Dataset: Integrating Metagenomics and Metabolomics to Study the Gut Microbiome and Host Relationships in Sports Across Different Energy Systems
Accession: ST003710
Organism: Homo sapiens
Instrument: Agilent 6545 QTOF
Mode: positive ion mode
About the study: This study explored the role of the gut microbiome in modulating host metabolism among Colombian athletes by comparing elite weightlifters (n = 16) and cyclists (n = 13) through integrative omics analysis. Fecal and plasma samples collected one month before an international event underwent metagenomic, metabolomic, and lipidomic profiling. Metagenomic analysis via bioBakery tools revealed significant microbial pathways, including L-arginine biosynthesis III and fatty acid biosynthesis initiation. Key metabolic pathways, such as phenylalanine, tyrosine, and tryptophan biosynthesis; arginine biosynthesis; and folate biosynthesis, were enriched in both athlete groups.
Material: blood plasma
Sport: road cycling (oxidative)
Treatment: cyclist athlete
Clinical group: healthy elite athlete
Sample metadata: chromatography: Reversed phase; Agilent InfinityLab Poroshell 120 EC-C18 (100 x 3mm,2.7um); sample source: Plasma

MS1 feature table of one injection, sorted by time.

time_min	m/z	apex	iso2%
8.75	122.054	1.2e3	-
8.76	1094.315	1.7e3	-
8.78	966.391	5.9e3	-
8.78	966.275	5.5e3	-
8.78	1087.001	3.3e3	-
8.78	1094.427	1.7e3	-
8.78	972.377	1.6e3	-
8.78	1074.421	1.6e3	-
8.78	966.556	1.5e3	-
8.78	869.851	1.4e3	-
8.78	1088.548	1.3e3	-
8.78	1089.677	1.2e3	-
8.80	1087.639	4.5e3	-
8.80	1093.931	4.1e3	-
8.80	1094.053	4.0e3	-
8.80	93.034	3.2e3	-
8.80	1087.870	3.1e3	-
8.80	1094.176	2.9e3	-
8.80	1094.300	2.2e3	-
8.80	386.291	1.6e3	-
8.80	1088.135	1.5e3	-
8.80	966.772	1.4e3	-
8.80	1088.263	1.3e3	-
8.80	99.925	1.2e3	-
8.80	1077.792	1.2e3	-
8.80	1094.558	1.2e3	-
8.80	1097.313	1.2e3	-
8.80	158.154	1.2e3	-
8.81	966.502	6.5e3	-
8.81	1087.242	5.2e3	-
8.81	1070.803	4.1e3	-
8.81	121.040	2.9e3	-
8.81	1089.934	1.8e3	-
8.81	969.385	1.7e3	-
8.81	1078.172	1.2e3	-
8.83	966.724	6.7e3	-
8.83	1087.976	2.6e3	-
8.83	1090.058	2.1e3	-
8.83	1077.919	1.8e3	-
8.83	1094.549	1.8e3	-
8.83	951.936	1.6e3	-
8.85	1071.360	3.7e3	-
8.85	1071.234	3.5e3	-
8.85	952.160	2.7e3	-
8.85	200.238	2.2e3	-
8.85	1071.726	2.0e3	-
8.85	1090.306	1.8e3	-
8.85	952.050	1.6e3	-
8.85	1072.412	1.2e3	-
8.86	456.332	3.0e3	-
8.86	952.719	2.4e3	-
8.86	1071.863	1.8e3	-
8.86	1090.687	1.2e3	-
8.86	1074.552	1.2e3	-
8.88	81.938	4.4e3	-
8.88	414.301	3.7e3	-
8.88	1058.798	3.2e3	-
8.88	1058.549	2.9e3	-
8.88	1058.423	2.7e3	-
8.88	1059.053	1.7e3	-
8.88	207.174	1.3e3	-
8.90	342.265	5.0e3	-
8.90	1058.672	3.1e3	-
8.90	119.088	1.6e3	-
8.91	1093.421	2.1e3	-
8.91	954.498	1.3e3	-
8.91	1077.670	1.2e3	-
8.91	966.817	1.2e3	-
8.91	544.340	1.2e3	-
8.93	270.280	4.4e3	-
8.93	235.006	4.1e3	-
8.93	1082.808	1.6e3	-
8.93	135.080	1.3e3	-
8.93	1067.442	1.2e3	-
8.95	1083.060	3.4e3	-
8.95	1082.940	2.6e3	-
8.95	209.154	2.6e3	-
8.95	1083.185	2.1e3	-
8.96	332.317	5.1e3	-
8.96	107.049	2.7e3	-
8.96	75.974	1.3e3	-
8.96	1066.676	1.2e3	-
8.98	1067.053	2.1e3	-
8.98	1066.807	2.1e3	-
8.98	288.253	2.0e3	-
8.98	263.082	1.2e3	-
8.98	149.059	1.2e3	-
8.99	1066.929	2.2e3	-
8.99	979.947	1.9e3	-
8.99	222.113	1.3e3	-
8.99	93.984	1.2e3	-
9.01	194.118	4.0e3	-
9.01	272.259	2.8e3	-
9.01	1082.684	1.6e3	-
9.01	1067.684	1.3e3	-
9.03	1067.302	1.8e3	-
9.03	595.348	1.4e3	-
9.03	242.285	1.2e3	-
9.04	1086.691	1.7e3	-
9.04	112.100	1.2e3	-
9.06	214.253	5.0e3	-
9.06	1071.056	2.4e3	-
9.08	412.306	1.5e3	-
9.09	55.935	2.5e3	-
9.09	243.006	1.2e3	-
9.11	597.365	2.1e3	-
9.11	180.102	1.4e3	-
9.11	585.374	1.3e3	-
9.13	286.274	4.3e3	-
9.13	288.159	3.3e3	-
9.13	414.301	1.2e3	-
9.14	258.280	1.9e3	-
9.16	84.937	1.3e3	-
9.18	106.086	6.7e3	-
9.18	195.121	1.3e3	-
9.19	332.297	3.2e3	-
9.19	268.264	3.1e3	-
9.19	356.279	2.1e3	-
9.19	102.091	1.7e3	-
9.21	388.307	1.8e3	-
9.21	67.998	1.3e3	-
9.21	165.055	1.2e3	-
9.23	262.253	6.5e3	-
9.23	135.044	4.4e3	-
9.23	251.128	3.2e3	-
9.23	153.055	2.4e3	-
9.23	106.943	2.0e3	-
9.23	365.172	1.4e3	-
9.24	378.241	3.0e3	-
9.24	121.028	1.2e3	-
9.26	237.113	4.5e3	-
9.26	311.186	2.6e3	-
9.26	333.168	2.4e3	-
9.26	346.009	2.0e3	-
9.26	201.055	1.6e3	-
9.28	255.123	3.3e3	-
9.29	174.992	2.0e3	-
9.29	128.950	1.5e3	-
9.29	348.989	1.3e3	-
9.29	252.998	1.2e3	-
9.31	304.285	4.4e3	-
9.31	1070.928	1.7e3	-
9.33	540.366	3.0e3	-
9.33	316.285	1.3e3	-
9.36	97.953	1.2e3	-
9.37	458.348	7.5e3	-
9.37	316.248	6.4e3	-
9.37	116.070	1.6e3	-
9.39	270.280	1.9e3	-
9.41	1086.814	2.4e3	-
9.41	1024.715	2.4e3	-
9.41	1023.783	1.7e3	-
9.41	80.940	1.2e3	-
9.42	1023.358	8.4e3	-
9.42	1087.002	8.2e3	-
9.42	1023.297	8.2e3	-
9.42	1023.476	7.8e3	-
9.42	1023.415	7.3e3	-
9.42	1087.565	6.5e3	-
9.42	1023.236	6.2e3	-
9.42	966.670	4.1e3	-
9.42	416.214	3.5e3	-
9.42	966.562	3.5e3	-
9.42	966.450	3.3e3	-
9.42	1023.653	3.2e3	-
9.42	437.193	2.5e3	-
9.42	1088.495	2.4e3	-
9.42	966.275	2.4e3	-
9.42	1023.711	2.2e3	-
9.42	966.784	2.1e3	-
9.42	1090.497	1.8e3	-
9.42	969.446	1.6e3	-
9.42	1026.411	1.5e3	-
9.42	1090.693	1.4e3	-
9.42	1089.814	1.4e3	-
9.42	1089.011	1.3e3	-
9.42	1090.880	1.3e3	-
9.42	1026.723	1.3e3	-
9.42	248.125	1.3e3	-
9.42	915.532	1.2e3	-
9.44	1015.825	7.8e3	-
9.44	1078.940	7.2e3	-
9.44	1086.940	7.0e3	-
9.44	1015.941	6.9e3	-
9.44	1023.177	6.2e3	-
9.44	1023.535	5.8e3	-
9.44	959.335	4.8e3	-
9.44	1023.062	4.6e3	-
9.44	1015.586	4.4e3	-
9.44	1023.120	4.3e3	-
9.44	1086.874	4.3e3	-
9.44	1087.625	4.3e3	-
9.44	1016.115	4.0e3	-
9.44	258.280	4.0e3	-
9.44	966.505	3.6e3	-
9.44	959.444	3.5e3	-
9.44	1078.815	2.7e3	-
9.44	1080.499	2.6e3	-
9.44	1079.742	2.5e3	-
9.44	1088.756	2.3e3	107
